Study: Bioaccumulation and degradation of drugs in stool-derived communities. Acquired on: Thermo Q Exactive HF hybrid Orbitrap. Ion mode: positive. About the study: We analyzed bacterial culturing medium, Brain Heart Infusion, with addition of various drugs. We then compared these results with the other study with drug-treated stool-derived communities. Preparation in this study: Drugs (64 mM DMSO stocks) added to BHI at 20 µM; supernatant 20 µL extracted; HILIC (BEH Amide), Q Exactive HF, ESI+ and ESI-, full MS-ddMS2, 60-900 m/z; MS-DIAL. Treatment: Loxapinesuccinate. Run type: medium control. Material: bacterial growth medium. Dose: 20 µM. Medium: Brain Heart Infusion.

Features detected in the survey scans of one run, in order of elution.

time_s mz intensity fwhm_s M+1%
48 110.020 4.7e6 23 -
48 330.100 1.4e6 5 -
48 321.069 1.0e6 5 -
48 280.043 8.1e5 3 -
48 235.108 6.1e5 5 -
48 305.899 6.0e5 3 -
48 110.522 5.2e5 11 -
48 185.097 3.2e6 4 -
48 138.995 2.7e6 13 -
48 328.225 2.5e6 7 -
48 110.065 1.6e6 4 -
48 139.988 1.2e6 18 -
48 211.126 1.1e6 7 -
48 200.996 9.4e5 12 -
48 197.092 9.3e5 3 -
48 168.113 7.4e5 2 -
48 215.139 6.5e5 3 -
48 129.066 6.4e5 5 -
48 194.104 4.5e5 2 -
48 493.266 4.5e5 4 -
49 130.086 1.6e6 5 -
49 437.117 1.4e6 3 -
49 423.103 1.2e6 3 -
49 238.107 7.1e5 4 -
49 271.165 6.7e5 6 -
49 294.054 5.4e5 5 -
49 226.012 3.8e5 5 -
49 328.177 7.9e5 4 -
49 192.077 4.4e5 4 -
49 439.983 3.8e5 3 -
50 299.033 1.6e6 5 -
50 340.060 9.2e5 6 -
50 113.035 7.7e5 5 -
50 335.033 4.6e5 2 -
50 464.128 4.3e5 3 -
50 197.111 2.5e6 6 -
50 329.133 1.9e6 3 -
50 266.165 1.6e6 6 -
50 328.059 1.3e6 8 -
50 89.507 8.2e5 4 -
50 181.988 7.7e5 12 -
50 130.159 7.4e5 8 -
50 187.108 5.6e5 5 -
50 95.061 5.5e5 10 -
51 328.091 2.7e6 4 -
51 480.154 9.4e5 3 -
51 330.011 8.7e5 2 -
51 214.107 3.5e5 14 -
51 328.017 2.0e6 3 -
51 79.024 1.8e6 3 -
51 116.144 1.6e6 16 -
51 328.079 1.0e6 3 -
51 109.023 7.9e5 5 -
51 118.065 1.8e6 27 -
51 398.022 1.3e6 5 -
51 326.044 1.2e6 4 -
51 285.017 1.2e6 4 -
51 466.140 1.0e6 5 -
51 266.090 9.8e5 4 -
52 152.126 2.9e6 7 -
52 252.150 1.5e6 6 24
52 477.244 9.7e5 4 -
52 192.069 9.0e5 6 -
52 280.038 6.6e5 4 -
52 157.097 4.3e6 4 -
52 323.080 1.8e6 7 -
52 509.181 1.1e6 4 -
52 115.087 9.9e5 4 -
52 481.138 5.4e5 3 -
52 143.082 4.6e5 5 -
52 255.170 4.2e5 15 -
53 344.218 1.7e6 9 -
53 127.050 6.9e5 6 -
53 113.108 6.0e5 7 -
53 337.140 4.9e5 4 -
53 180.102 3.9e5 5 -
53 751.306 3.9e5 4 -
53 288.192 3.4e5 4 -
53 136.062 4.2e6 5 6
53 99.056 2.6e6 4 -
53 172.097 1.3e6 4 -
53 79.035 1.2e6 4 -
53 245.096 1.1e6 2 -
53 268.166 1.1e6 6 -
53 74.523 9.2e5 4 -
53 141.102 8.1e5 4 -
53 209.129 7.9e5 4 -
53 455.261 7.8e5 4 -
53 369.086 6.4e5 4 -
53 74.525 6.4e5 6 -
53 284.101 5.4e5 6 -
53 594.143 3.6e5 3 -
53 239.103 3.3e5 4 -
53 152.071 8.9e5 6 -
53 169.097 6.8e5 9 -
53 471.264 4.0e5 4 -
54 274.119 7.3e5 6 -
54 257.165 1.6e6 8 -
54 524.181 9.7e5 5 -
54 177.139 9.2e5 8 -
